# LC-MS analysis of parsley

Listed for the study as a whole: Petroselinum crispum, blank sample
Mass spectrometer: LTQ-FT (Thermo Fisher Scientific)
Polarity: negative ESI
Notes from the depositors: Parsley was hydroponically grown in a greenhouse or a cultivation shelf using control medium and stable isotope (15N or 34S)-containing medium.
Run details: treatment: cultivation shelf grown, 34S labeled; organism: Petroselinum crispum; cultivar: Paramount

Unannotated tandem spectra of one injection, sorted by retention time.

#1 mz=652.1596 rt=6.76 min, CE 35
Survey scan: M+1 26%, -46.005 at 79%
strong (>30%): 608.471 606.896 606.035 563.299 546.109
medium (5-30%): 618.680 607.717 567.616 561.668 507.709 505.838 383.055

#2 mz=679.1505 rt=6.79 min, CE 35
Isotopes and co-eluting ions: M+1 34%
strong (>30%): 635.256
weak (<5%): 637.434 632.726

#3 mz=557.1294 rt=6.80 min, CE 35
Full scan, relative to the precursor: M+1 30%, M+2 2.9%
strong (>30%): 514.140
medium (5-30%): 511.714 467.946
weak (<5%): 535.460 534.800 512.813 496.103 349.373

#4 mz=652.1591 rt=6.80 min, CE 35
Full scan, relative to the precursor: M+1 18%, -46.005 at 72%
strong (>30%): 634.616 628.818 620.061 608.270 605.781 536.710
medium (5-30%): 633.796 630.481 609.306 606.984 569.833 563.888 556.574 489.055
weak (<5%): 534.910 523.795

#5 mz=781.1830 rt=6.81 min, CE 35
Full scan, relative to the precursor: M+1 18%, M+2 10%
strong (>30%): 737.372
medium (5-30%): 750.160 695.366 689.441 619.137
weak (<5%): 605.210

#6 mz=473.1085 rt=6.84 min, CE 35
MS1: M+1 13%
strong (>30%): 269.026 268.035
medium (5-30%): 426.828 413.320 311.093 270.252
weak (<5%): 326.897 308.234

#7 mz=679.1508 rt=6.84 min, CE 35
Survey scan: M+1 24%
strong (>30%): 635.270
weak (<5%): 656.310 632.877 608.039 590.694 589.847

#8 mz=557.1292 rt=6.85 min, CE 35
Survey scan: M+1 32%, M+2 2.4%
strong (>30%): 514.237
medium (5-30%): 513.091
weak (<5%): 535.521 497.080 468.868 267.232

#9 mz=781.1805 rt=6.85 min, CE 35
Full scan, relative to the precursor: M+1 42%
strong (>30%): 737.403
medium (5-30%): 749.124 718.308
weak (<5%): 757.737 734.619 703.580 673.404 587.351

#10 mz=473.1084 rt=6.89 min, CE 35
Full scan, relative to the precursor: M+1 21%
strong (>30%): 269.086 268.098
medium (5-30%): 413.228 311.208 270.112
weak (<5%): 426.756 283.048

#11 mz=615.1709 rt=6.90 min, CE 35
strong (>30%): 571.326 568.918 553.159 513.261 471.185 469.207 427.341
medium (5-30%): 571.980 525.955 508.993 473.414 469.940 450.947 349.392 307.199 186.191

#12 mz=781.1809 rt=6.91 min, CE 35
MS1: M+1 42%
strong (>30%): 737.353
medium (5-30%): 757.577
weak (<5%): 726.505 713.039

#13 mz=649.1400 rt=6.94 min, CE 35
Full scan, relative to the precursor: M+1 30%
strong (>30%): 605.236

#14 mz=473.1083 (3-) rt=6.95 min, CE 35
strong (>30%): 269.177 268.121
medium (5-30%): 427.073 413.230 270.146

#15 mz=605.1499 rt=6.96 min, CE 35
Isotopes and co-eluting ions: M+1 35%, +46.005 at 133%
strong (>30%): 564.286 563.259 270.048 269.073
medium (5-30%): 546.390 545.504 544.782 474.355 473.203 443.285
weak (<5%): 559.415 485.218

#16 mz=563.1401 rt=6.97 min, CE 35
strong (>30%): 269.007
medium (5-30%): 431.265
weak (<5%): 311.023

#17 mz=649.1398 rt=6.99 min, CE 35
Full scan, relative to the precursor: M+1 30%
strong (>30%): 605.328
weak (<5%): 627.148 565.331

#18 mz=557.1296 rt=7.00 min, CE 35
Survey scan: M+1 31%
strong (>30%): 513.318
medium (5-30%): 512.667

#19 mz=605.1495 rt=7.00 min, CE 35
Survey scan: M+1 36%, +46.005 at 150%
strong (>30%): 563.219 545.304 473.233 269.088
medium (5-30%): 443.218
weak (<5%): 455.379

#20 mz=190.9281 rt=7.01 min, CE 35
strong (>30%): 146.846

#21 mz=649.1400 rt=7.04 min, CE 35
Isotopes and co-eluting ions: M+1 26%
strong (>30%): 605.364
medium (5-30%): 626.576
weak (<5%): 634.776

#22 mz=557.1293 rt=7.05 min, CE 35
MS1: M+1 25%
strong (>30%): 513.191
weak (<5%): 471.250

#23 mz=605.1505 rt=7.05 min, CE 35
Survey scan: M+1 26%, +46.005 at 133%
strong (>30%): 563.293 545.319 473.225 269.062
medium (5-30%): 443.231
weak (<5%): 311.110

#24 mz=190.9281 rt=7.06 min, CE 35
strong (>30%): 146.835

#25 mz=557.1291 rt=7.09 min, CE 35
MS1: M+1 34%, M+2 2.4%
strong (>30%): 513.236

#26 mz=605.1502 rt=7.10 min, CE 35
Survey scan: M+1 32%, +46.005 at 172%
strong (>30%): 563.197 545.214 473.318 269.063
medium (5-30%): 443.194 311.111

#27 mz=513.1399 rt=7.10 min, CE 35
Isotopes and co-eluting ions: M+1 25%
strong (>30%): 349.152 163.032
medium (5-30%): 469.222 467.079 325.146
weak (<5%): 504.080 410.918 289.210

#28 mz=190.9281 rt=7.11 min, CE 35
strong (>30%): 146.855

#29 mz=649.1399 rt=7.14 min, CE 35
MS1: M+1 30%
strong (>30%): 607.178 605.234
medium (5-30%): 617.877 608.967 558.936 532.781 522.832 504.747 420.722

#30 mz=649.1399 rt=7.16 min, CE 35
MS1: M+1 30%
strong (>30%): 606.281
weak (<5%): 631.663 604.775 603.811 498.132 358.355

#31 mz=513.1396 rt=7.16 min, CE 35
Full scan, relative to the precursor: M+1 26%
strong (>30%): 469.203 349.082 163.053
medium (5-30%): 409.491 367.169
weak (<5%): 491.868

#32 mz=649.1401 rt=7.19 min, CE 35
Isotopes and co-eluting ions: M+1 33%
strong (>30%): 607.279
medium (5-30%): 606.066 605.459 562.795 561.063 208.769
weak (<5%): 633.704 631.078 523.593

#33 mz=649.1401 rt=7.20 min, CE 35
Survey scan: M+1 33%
strong (>30%): 606.360
medium (5-30%): 641.052 626.664 617.618 605.226 603.995 591.223 586.328 581.991 581.068 578.584 572.133 560.511 473.173 420.199 379.213
weak (<5%): 622.314 500.336

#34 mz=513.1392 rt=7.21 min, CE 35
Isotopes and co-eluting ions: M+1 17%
strong (>30%): 349.207 163.084
medium (5-30%): 469.514 468.821 467.288 456.969 424.955
weak (<5%): 504.458 494.755 438.362

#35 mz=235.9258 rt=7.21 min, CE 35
strong (>30%): 145.923
medium (5-30%): 192.026

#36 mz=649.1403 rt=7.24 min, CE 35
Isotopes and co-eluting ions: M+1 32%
strong (>30%): 607.200 606.359 605.115
medium (5-30%): 628.464 595.309 589.794 583.713 579.208 563.436 562.253 560.929 454.304
weak (<5%): 582.720 537.107 515.277 334.819

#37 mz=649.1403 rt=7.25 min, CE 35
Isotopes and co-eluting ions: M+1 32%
strong (>30%): 606.263
medium (5-30%): 603.844 583.065
weak (<5%): 627.648 607.202 604.483 576.869 314.341

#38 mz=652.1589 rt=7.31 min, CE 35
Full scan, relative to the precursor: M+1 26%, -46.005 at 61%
strong (>30%): 633.831 626.994 623.278 608.610 566.181 504.602
medium (5-30%): 626.288 605.652 565.365 564.302 560.886 534.906 506.536 505.872 372.817 315.304
weak (<5%): 577.740 488.958

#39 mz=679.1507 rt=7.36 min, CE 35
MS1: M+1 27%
strong (>30%): 635.233
medium (5-30%): 655.612 638.390 633.414 610.819
weak (<5%): 658.025 648.391

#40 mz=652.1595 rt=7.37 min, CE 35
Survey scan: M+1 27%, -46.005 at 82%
strong (>30%): 633.970 631.628 629.900 606.024
medium (5-30%): 644.161 629.116 623.667 608.535 607.898 606.760 578.651 567.640 564.480 531.047 506.835
weak (<5%): 637.351 305.097
